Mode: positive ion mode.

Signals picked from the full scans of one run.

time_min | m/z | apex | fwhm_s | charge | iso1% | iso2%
18.49 | 948.764 | 6.2e5 | 15 | 1 | 30 | -
18.49 | 403.885 | 5.8e5 | 31 | - | - | -
18.49 | 910.722 | 5.2e5 | 20 | - | - | -
18.52 | 128.953 | 2.6e8 | 31 | 1 | 1 | 1
18.52 | 234.917 | 8.6e7 | 32 | 1 | 2 | 2
18.52 | 274.910 | 7.0e7 | 31 | 1 | 2 | -
18.52 | 340.881 | 3.7e7 | 29 | 1 | 4 | 2
18.52 | 380.874 | 2.3e7 | 28 | 1 | 4 | 3
18.52 | 446.846 | 1.8e7 | 26 | - | - | -
18.52 | 552.811 | 8.4e6 | 26 | 1 | 7 | 4
18.52 | 508.847 | 4.8e6 | 28 | - | - | -
18.52 | 314.902 | 4.2e6 | 29 | 1 | 3 | 3
18.52 | 676.809 | 3.6e6 | 26 | 1 | 11 | 4
18.52 | 358.892 | 1.2e6 | 29 | - | - | -
18.52 | 780.801 | 8.6e5 | 19 | - | - | -
18.52 | 623.828 | 6.8e5 | 19 | - | - | -
18.52 | 950.738 | 6.7e5 | 23 | - | - | -
18.52 | 749.801 | 6.4e5 | 19 | - | - | -
18.52 | 791.792 | 5.5e5 | 20 | - | - | -
18.54 | 424.864 | 9.9e6 | 29 | 1 | 5 | 3
18.54 | 486.838 | 9.2e6 | 26 | - | - | -
18.54 | 592.829 | 4.5e6 | 26 | 1 | 8 | 4
18.54 | 658.773 | 3.9e6 | 25 | - | - | -
18.54 | 614.810 | 3.7e6 | 25 | 1 | 9 | 6
18.54 | 592.803 | 3.5e6 | 25 | - | - | -
18.54 | 698.792 | 3.3e6 | 25 | - | - | -
18.54 | 636.792 | 3.3e6 | 26 | - | - | -
18.54 | 782.774 | 1.7e6 | 26 | 1 | 14 | -
18.54 | 928.758 | 1.2e6 | 25 | 1 | 19 | -
18.54 | 698.765 | 1.2e6 | 25 | 1 | 11 | -
18.54 | 990.758 | 1.1e6 | 23 | 1 | 18 | -
18.54 | 742.756 | 9.9e5 | 20 | - | - | -
18.54 | 707.810 | 7.8e5 | 20 | - | - | -
18.54 | 665.819 | 7.0e5 | 22 | - | - | -
18.54 | 932.703 | 6.0e5 | 20 | - | - | -
18.54 | 581.838 | 5.8e5 | 20 | - | - | -
18.54 | 848.718 | 5.8e5 | 17 | - | - | -
18.57 | 168.946 | 3.9e7 | 34 | 1 | 1 | -
18.57 | 318.899 | 1.8e7 | 31 | 1 | 4 | 2
18.57 | 402.882 | 1.1e7 | 29 | - | - | -
18.57 | 208.938 | 6.8e6 | 34 | - | - | -
18.57 | 570.846 | 5.3e6 | 28 | 1 | 8 | 5
18.57 | 526.883 | 4.6e6 | 29 | - | - | -
18.57 | 632.846 | 4.3e6 | 26 | 1 | 10 | -
18.57 | 530.829 | 4.0e6 | 26 | - | - | -
18.57 | 716.828 | 3.5e6 | 25 | 1 | 11 | 6
18.57 | 252.928 | 3.4e6 | 34 | 1 | 3 | -
18.57 | 212.936 | 2.5e6 | 32 | - | - | -
18.57 | 738.811 | 2.5e6 | 25 | 1 | 11 | -
18.57 | 800.811 | 2.4e6 | 25 | 1 | 14 | -
18.57 | 884.793 | 2.1e6 | 22 | 1 | 13 | -
18.57 | 906.775 | 2.0e6 | 25 | 1 | 15 | -
18.57 | 764.737 | 1.8e6 | 23 | 1 | 14 | -
18.57 | 968.775 | 1.7e6 | 20 | 1 | 17 | -
18.57 | 354.895 | 1.7e6 | 25 | - | - | -
18.57 | 694.846 | 1.5e6 | 28 | - | - | -
18.57 | 610.864 | 1.5e6 | 28 | 1 | 16 | -
18.57 | 358.918 | 1.1e6 | 31 | - | - | -
18.57 | 826.738 | 1.0e6 | 26 | - | - | -
18.57 | 274.935 | 9.6e5 | 31 | - | - | -
18.57 | 685.828 | 9.5e5 | 17 | - | - | -
18.57 | 769.810 | 9.2e5 | 20 | - | - | -
18.57 | 778.828 | 8.7e5 | 23 | - | - | -
18.57 | 853.793 | 8.2e5 | 19 | - | - | -
18.57 | 696.819 | 7.7e5 | 23 | - | - | -
18.57 | 864.783 | 7.0e5 | 20 | 1 | 21 | -
18.57 | 643.837 | 6.9e5 | 20 | - | - | -
18.57 | 758.819 | 6.3e5 | 17 | - | - | -
18.57 | 674.837 | 5.7e5 | 20 | - | - | -
18.59 | 296.918 | 9.7e6 | 32 | - | - | -
18.59 | 464.882 | 6.8e6 | 29 | - | - | -
18.59 | 486.864 | 6.6e6 | 28 | 1 | 7 | 4
18.59 | 380.899 | 4.8e6 | 32 | 1 | 5 | 3
18.59 | 654.828 | 4.4e6 | 26 | - | - | -
18.59 | 548.865 | 4.3e6 | 29 | - | - | -
18.59 | 822.793 | 2.0e6 | 25 | 1 | 15 | -
18.59 | 760.791 | 1.4e6 | 26 | - | - | -
18.59 | 276.914 | 1.0e6 | 29 | - | - | -
18.59 | 844.774 | 9.4e5 | 20 | - | - | -
18.59 | 128.915 | 9.4e5 | 25 | - | - | -
18.59 | 954.684 | 7.6e5 | 25 | - | - | -
18.59 | 895.784 | 6.5e5 | 16 | - | - | -
18.59 | 833.784 | 5.9e5 | 20 | 1 | 22 | -
18.59 | 442.900 | 5.9e5 | 23 | - | - | -
18.59 | 917.766 | 5.2e5 | 19 | - | - | -
18.66 | 128.991 | 8.0e5 | 10 | - | - | -
18.74 | 128.915 | 7.5e5 | 7 | - | - | -
18.79 | 128.915 | 6.2e5 | 12 | - | - | -
18.81 | 128.949 | 1.2e6 | 9 | - | - | -
18.81 | 144.927 | 7.3e5 | 6 | - | - | -
18.88 | 118.086 | 1.2e6 | 10 | - | - | -
19.01 | 250.891 | 2.8e6 | 14 | 1 | 2 | 7
19.01 | 290.884 | 1.7e6 | 12 | 1 | 3 | 7
19.01 | 146.165 | 6.5e5 | 78 | - | - | -
19.03 | 184.920 | 1.8e6 | 14 | 1 | 2 | 7
19.03 | 356.855 | 7.7e5 | 14 | 1 | 3 | 8
19.06 | 144.928 | 1.3e7 | 17 | 1 | 1 | 7
19.09 | 306.858 | 7.6e5 | 11 | - | - | -
19.11 | 266.865 | 1.5e6 | 14 | 1 | 2 | 14
19.14 | 78.956 | 1.7e6 | 23 | - | - | -
19.14 | 178.873 | 5.5e5 | 6 | - | - | -
19.16 | 160.901 | 1.2e7 | 9 | 1 | 1 | 16
19.16 | 94.930 | 2.3e6 | 8 | - | - | -
19.16 | 200.894 | 1.2e6 | 17 | - | - | -
19.19 | 282.839 | 1.3e6 | 17 | 1 | 3 | 20
19.29 | 298.813 | 1.1e6 | 22 | 1 | 3 | 28
19.29 | 216.868 | 9.8e5 | 23 | 1 | 2 | 20
19.32 | 176.875 | 1.0e7 | 22 | 1 | 1 | 22
19.32 | 94.930 | 4.1e6 | 20 | - | - | -
19.34 | 96.928 | 6.2e5 | 22 | - | - | -
19.63 | 146.165 | 5.8e5 | 47 | - | - | -
19.81 | 212.095 | 1.3e6 | 68 | - | - | -
